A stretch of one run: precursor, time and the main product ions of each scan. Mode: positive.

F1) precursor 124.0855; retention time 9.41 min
123.0546;11
123.9633;25
124.0379;76
124.0652;5
124.0854;100

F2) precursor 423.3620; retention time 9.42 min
79.0492;8
83.0849;9
119.0838;12
121.0993;16
133.1007;19
137.0571;9
149.1326;15
159.0999;9
159.1174;10
161.1358;11
162.0729;11
167.1354;8
177.1674;9
187.1461;9
189.1628;9
191.1776;16
199.1486;10
201.1585;17
203.1804;18
219.1741;10
421.3178;10
423.3629;100

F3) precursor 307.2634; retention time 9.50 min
83.0789;14
95.0822;42
123.1177;34
125.1337;12
149.1340;27
150.1331;15
159.1173;12
165.1648;22
177.1632;23
217.0988;13
218.1512;14
231.1106;22
243.2124;23
276.1579;13
285.1751;14
287.1598;18
291.1901;15
305.1498;31
305.2976;14
305.6691;15
305.7279;13
307.2639;100

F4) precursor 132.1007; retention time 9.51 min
75.0058;6
86.0935;98
87.0999;9
87.9992;4
121.9641;38
132.1008;100

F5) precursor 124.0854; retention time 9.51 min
88.0229;14
115.9574;10
124.0852;100

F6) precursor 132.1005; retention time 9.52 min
86.0941;91
87.0950;4
92.9333;5
98.0061;8
113.9598;7
121.9461;7
121.9653;30
123.9653;8
126.9223;3
132.1005;100

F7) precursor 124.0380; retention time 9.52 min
116.9587;7
124.0381;100

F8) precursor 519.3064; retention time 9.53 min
124.0826;5
137.0604;12
158.9796;5
176.9922;7
191.1372;5
192.1887;5
195.0019;17
219.0475;10
241.1976;5
242.1154;4
251.0285;15
289.2560;5
303.2315;8
304.2735;5
445.2615;6
476.8405;9
477.3398;6
503.3357;5
515.3480;5
516.3331;7
516.3849;7
519.3065;100

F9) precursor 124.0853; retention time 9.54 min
113.9613;9
124.0850;100

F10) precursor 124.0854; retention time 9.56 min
80.0465;4
84.9544;5
102.9453;5
121.9660;7
124.0853;100

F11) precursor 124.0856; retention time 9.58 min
78.0297;17
99.9465;17
102.9666;14
108.0619;11
124.0842;100

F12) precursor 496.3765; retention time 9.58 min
75.0424;5
85.0977;6
97.0981;4
98.9828;19
150.1148;5
155.0099;80
166.0900;5
173.0194;31
209.1256;5
229.0456;38
249.2566;7
322.3413;5
325.3093;6
423.2821;8
453.3337;28
454.3293;6
478.3614;18
479.4055;4
493.3310;10
494.3052;6
494.3682;9
496.3780;100

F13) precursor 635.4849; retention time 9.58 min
321.2366;5
335.2233;3
337.2364;12
338.2448;3
467.2672;2
552.2925;2
570.3149;2
571.3174;3
632.4509;2
633.3855;4
633.4758;69
635.4863;100

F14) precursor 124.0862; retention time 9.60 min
115.9604;12
124.0857;100

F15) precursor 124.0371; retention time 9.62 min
106.0235;8
124.0362;100

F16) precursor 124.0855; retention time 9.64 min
113.9616;3
124.0855;100

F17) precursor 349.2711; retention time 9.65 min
81.0657;5
130.8358;3
131.0792;3
135.1179;4
141.0490;3
148.1161;2
160.8137;4
184.0816;4
203.1288;3
207.1113;3
223.0413;3
229.0495;2
247.1544;3
309.1455;3
313.2814;3
315.2915;3
328.2340;3
337.1927;3
337.2225;5
343.7837;2
347.2568;2
349.2719;100

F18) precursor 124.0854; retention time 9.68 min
78.0330;3
83.0538;6
99.9463;5
119.9568;4
124.0844;100

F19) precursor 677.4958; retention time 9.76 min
136.0721;1
189.1857;1
218.1261;1
280.1900;1
321.2407;1
323.2578;1
337.2416;2
338.2436;1
349.2710;15
350.2780;6
363.2526;3
379.2700;1
397.3019;1
511.3205;1
538.4972;1
595.3669;1
608.4019;1
639.5578;1
673.7349;1
674.5269;1
675.4750;3
677.4963;100

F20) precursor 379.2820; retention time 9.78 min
83.0722;3
149.1357;3
155.0103;5
164.0708;3
166.0312;3
194.1810;3
229.0744;3
248.0458;3
252.0358;2
333.3011;2
339.2758;3
340.1599;3
353.2355;2
356.6613;3
357.2302;3
363.3071;3
376.7748;7
377.1573;4
377.2184;3
377.2596;11
377.4008;4
379.2823;100

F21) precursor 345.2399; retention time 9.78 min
75.0394;7
79.0523;3
93.0498;3
123.0428;3
133.1032;5
148.1170;3
150.1356;3
163.1479;3
187.0797;4
188.1276;3
221.1600;3
228.1003;3
236.0947;3
238.0963;3
263.2432;4
267.1867;3
289.1498;6
305.2457;3
332.0697;3
338.2229;4
343.1985;18
345.2407;100

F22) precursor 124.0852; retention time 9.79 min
84.0397;8
124.0864;100

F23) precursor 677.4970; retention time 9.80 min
91.0527;1
135.1154;3
251.1637;1
321.2427;1
323.2561;3
337.2368;3
343.2016;2
349.2675;6
350.2733;2
361.2147;1
363.2538;6
364.2539;1
375.2421;2
379.2772;2
537.4848;2
627.2188;1
639.7195;1
657.5355;1
674.4895;1
675.4117;1
675.4827;4
677.4957;100

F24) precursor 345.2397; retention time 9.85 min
75.0410;3
83.0782;2
109.0977;3
148.1101;2
151.0764;2
157.1219;2
161.0928;2
161.1298;3
171.0353;2
181.1094;2
220.0324;2
245.2210;2
257.1032;2
263.2388;5
264.2511;2
283.2587;2
288.1184;2
309.2810;4
322.2122;3
343.1930;15
343.2824;3
345.2412;100

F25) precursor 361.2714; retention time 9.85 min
85.0901;2
95.0821;2
165.9725;2
168.9918;4
172.9885;2
176.9898;2
183.0680;3
189.0859;2
193.0284;3
199.0319;3
203.0261;3
213.0327;3
241.0380;4
251.0982;3
265.1416;3
303.1555;4
337.2039;5
355.2203;2
358.1210;2
359.1652;18
359.2123;4
361.2733;100

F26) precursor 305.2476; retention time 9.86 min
81.0674;16
95.0821;7
119.0849;18
121.0995;8
135.0811;10
135.1148;18
146.0436;8
149.0989;7
161.0987;15
161.1337;12
167.1067;11
189.1333;11
193.1208;9
203.1773;11
207.1381;9
213.1763;9
221.1531;11
231.1786;10
235.1718;16
237.1791;8
303.2314;9
305.2507;100

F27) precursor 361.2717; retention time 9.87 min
151.0921;3
154.9919;3
166.9977;3
170.0790;3
182.0276;3
187.0073;5
195.0234;3
203.0164;4
209.1133;3
211.0149;3
224.0261;5
229.0361;3
235.0586;3
242.0410;3
265.0696;3
274.1743;3
337.2056;28
338.2076;10
359.1693;9
359.3071;3
359.3477;3
361.2734;100

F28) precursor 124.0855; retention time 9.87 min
82.0629;10
83.0566;6
84.0414;8
102.9694;6
124.0847;100

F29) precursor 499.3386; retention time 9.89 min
140.0683;4
160.1155;2
190.1549;2
217.0384;2
229.0461;4
243.0659;2
263.1182;2
372.2118;2
372.2430;2
373.2202;4
401.4577;2
422.1107;2
441.2249;2
479.3778;3
484.3107;6
485.3052;2
496.3201;3
496.4137;2
497.2791;26
497.3622;3
497.4129;4
499.3404;100

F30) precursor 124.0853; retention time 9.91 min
106.9010;5
107.0464;6
116.9704;7
124.0870;100

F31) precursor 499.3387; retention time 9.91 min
89.0562;3
123.1150;3
140.0669;12
218.1192;4
232.9909;4
320.1996;3
360.1833;3
372.2189;9
373.2175;3
385.1660;3
421.3811;2
422.4132;2
437.2694;3
456.2921;3
479.3930;3
484.3062;9
485.3108;6
496.3323;5
497.2760;14
497.3492;10
497.4099;4
499.3411;100

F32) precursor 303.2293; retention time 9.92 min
95.0825;5
105.0687;4
107.0847;5
145.1040;3
161.0927;4
172.0723;3
189.1616;6
193.1137;4
218.1190;3
235.1735;9
274.7293;4
283.2614;4
284.2274;6
287.2370;3
300.1945;4
301.1349;5
301.2879;4
303.2303;100

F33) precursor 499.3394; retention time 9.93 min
86.0917;4
140.0671;20
218.1114;3
232.9931;3
242.1174;5
244.1368;3
284.2430;3
336.2680;3
350.1976;3
356.3900;3
372.2161;14
410.2323;3
441.2130;3
471.3554;4
482.3407;5
483.2925;3
484.3036;15
496.3267;2
496.4144;4
497.2721;23
497.3532;8
499.3393;100

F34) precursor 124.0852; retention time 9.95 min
80.0455;5
84.0574;7
84.9573;5
107.1246;7
115.9635;4
116.9682;5
124.0849;100

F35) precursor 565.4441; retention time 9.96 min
104.1079;1
109.0984;1
136.9998;1
145.0856;20
146.0877;2
155.0088;2
170.1516;2
184.0729;4
265.2536;2
281.0825;4
293.2101;7
294.2000;1
295.2242;3
296.2195;1
423.3712;1
547.3419;2
562.3422;1
562.4200;3
562.4917;1
563.3389;1
563.4454;1
565.4422;100

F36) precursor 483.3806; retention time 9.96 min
83.0812;1
98.9832;1
109.0980;1
118.0851;1
127.0133;1
134.0560;1
147.0397;1
321.2717;3
334.1519;1
397.7910;1
399.3328;1
422.3655;1
430.4835;1
440.2680;1
446.1921;1
453.3703;3
454.3819;2
456.3013;1
463.3806;1
480.3338;2
481.3636;23
483.3818;100

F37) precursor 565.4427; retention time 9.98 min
104.1035;2
125.1291;1
145.0840;25
146.0867;3
147.0949;1
155.0100;4
184.0741;2
225.0543;2
281.0807;4
293.2121;7
294.2154;3
295.2238;7
305.2746;1
423.3543;1
547.3445;3
548.3444;1
562.4033;2
562.4938;2
563.3398;1
563.4204;1
563.4839;1
565.4426;100

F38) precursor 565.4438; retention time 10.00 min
95.0832;1
140.0654;3
145.0844;46
146.0867;4
155.0087;6
170.1534;2
184.0727;2
201.1679;1
225.0542;2
281.0758;8
282.0821;2
293.2081;7
294.2110;2
295.2262;5
299.0885;3
425.2124;1
547.3373;9
548.3430;3
549.3516;2
562.4946;4
565.4442;100

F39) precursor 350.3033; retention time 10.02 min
114.8659;5
132.9796;3
149.0694;3
182.1280;2
193.1672;2
209.0973;3
221.1226;3
229.1129;2
230.1431;3
266.9615;3
274.1334;3
305.2944;3
319.1931;4
321.1985;1
344.1079;4
347.8408;5
350.3044;100

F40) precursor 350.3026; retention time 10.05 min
83.0759;4
97.0278;3
107.0855;3
119.0781;2
163.0341;3
175.0915;3
191.1090;2
192.0237;3
203.0073;3
214.0854;3
214.1218;3
215.0432;3
248.1448;3
265.2048;5
319.1136;2
322.1693;4
333.2876;3
337.8477;4
348.1354;5
348.1628;3
348.2660;5
350.3039;100

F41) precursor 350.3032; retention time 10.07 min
123.1083;4
131.0289;4
131.0863;4
179.1321;6
181.9707;3
184.0779;3
215.0502;5
235.8929;4
245.1086;3
304.1629;4
310.1783;3
321.2190;5
327.2170;5
331.1680;3
332.1409;4
338.7383;7
340.3806;4
348.2090;4
348.2547;3
348.2863;3
348.3329;3
350.3055;100

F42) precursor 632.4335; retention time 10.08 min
137.0553;5
155.0090;4
198.0533;9
216.0629;100
355.2378;3
576.4765;3
611.4645;3
629.4423;4
632.4263;7

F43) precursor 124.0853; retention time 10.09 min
83.0561;13
99.9482;6
110.9289;3
116.9688;4
118.8942;3
124.0864;100

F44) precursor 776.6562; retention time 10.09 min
89.0584;4
96.0969;5
121.0975;7
184.0746;38
193.1667;4
204.0890;5
227.0466;4
314.2684;4
319.1922;8
337.2076;5
339.2942;12
349.2705;4
350.3008;100
351.3062;13
352.3145;4
527.7059;4
693.9906;5
705.4525;5
773.5327;5
774.1460;4
774.4826;4
774.5898;7

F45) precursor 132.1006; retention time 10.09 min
86.0952;42
111.0204;16
121.0227;7
121.9633;24
122.9682;5
123.9641;7
132.1006;100

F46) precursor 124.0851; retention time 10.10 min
98.0150;5
107.0570;4
112.0355;4
113.9955;5
115.9617;2
124.0849;100

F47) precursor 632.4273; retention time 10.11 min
79.0548;4
129.0530;3
137.0593;4
173.0204;6
185.1362;3
198.0539;4
216.0630;100
217.0776;4
225.1713;3
253.1429;3
297.2523;4
330.1946;3
335.2207;4
351.3020;3
493.2734;3
511.6684;3
557.3015;3
571.4139;3
612.4365;4
629.4312;7
629.4708;3
630.4153;7

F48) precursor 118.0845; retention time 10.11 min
76.9254;18
94.9393;8
118.0847;100

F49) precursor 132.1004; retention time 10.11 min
86.0947;83
87.0969;6
110.8848;6
112.0167;8
121.9634;28
132.1019;100

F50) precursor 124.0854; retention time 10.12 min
100.0261;4
102.9543;3
122.0202;2
124.0862;100

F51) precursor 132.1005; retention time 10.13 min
86.0936;99
108.9100;5
111.0229;8
112.0287;6
113.9606;11
119.9691;4
121.9641;21
122.9619;8
123.9592;7
126.9246;3
132.1001;100

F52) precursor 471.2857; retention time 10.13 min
75.0610;3
86.1037;3
125.9991;3
158.1158;3
188.0757;6
188.9990;4
205.0948;4
207.1659;4
260.2411;3
284.0734;4
309.0920;3
309.7448;4
347.2541;4
363.2874;7
428.3539;3
433.3113;4
453.3199;3
468.4278;3
468.9862;3
469.2600;4
469.3259;9
471.2866;100

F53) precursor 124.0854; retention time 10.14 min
78.0340;3
107.0578;5
115.9609;4
124.0852;100

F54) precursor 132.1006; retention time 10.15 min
86.0947;97
109.0181;7
110.9565;5
113.9471;7
115.9616;7
121.9630;27
123.9624;16
132.1013;100

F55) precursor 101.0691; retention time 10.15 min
79.9932;15
88.0206;10
101.0680;100

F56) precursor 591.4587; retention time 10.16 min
145.1012;1
206.0612;1
293.2072;5
294.2113;2
316.2001;1
321.2392;7
322.2461;2
366.2512;1
431.1746;2
432.1858;1
445.1985;1
445.2460;1
448.2648;1
461.2365;2
462.2413;1
532.2673;1
533.2531;5
534.2538;2
536.3737;1
588.3353;2
589.5096;1
591.4597;100

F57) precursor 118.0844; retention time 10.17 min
90.9470;4
100.1110;5
118.0848;100

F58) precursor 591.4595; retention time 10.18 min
293.2093;5
294.2130;1
321.2421;5
334.2442;1
357.2522;1
431.1898;1
432.1914;1
445.1979;1
445.2421;1
447.2182;2
448.2287;1
460.2265;2
461.2325;2
462.2354;1
474.2346;1
492.2466;1
505.2250;1
533.2543;4
534.2557;2
588.3409;1
589.5204;1
591.4612;100

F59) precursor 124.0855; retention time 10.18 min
99.9454;2
105.9535;3
109.9423;4
110.9343;3
113.9622;4
120.9801;4
124.0853;100

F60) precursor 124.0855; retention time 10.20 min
121.9622;4
124.0850;100

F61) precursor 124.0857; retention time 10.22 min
80.0484;11
109.0724;4
113.9612;3
124.0869;100

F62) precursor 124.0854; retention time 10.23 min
78.0317;13
121.0089;14
124.0863;100

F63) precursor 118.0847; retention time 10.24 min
116.9748;13
117.0685;7
117.1343;5
117.9554;8
118.0843;100

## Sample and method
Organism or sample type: Mus musculus
Instrument: maXis
Preparation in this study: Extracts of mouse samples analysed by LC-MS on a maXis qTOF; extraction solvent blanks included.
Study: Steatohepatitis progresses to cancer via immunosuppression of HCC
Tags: HCC, NAFLD, NASH
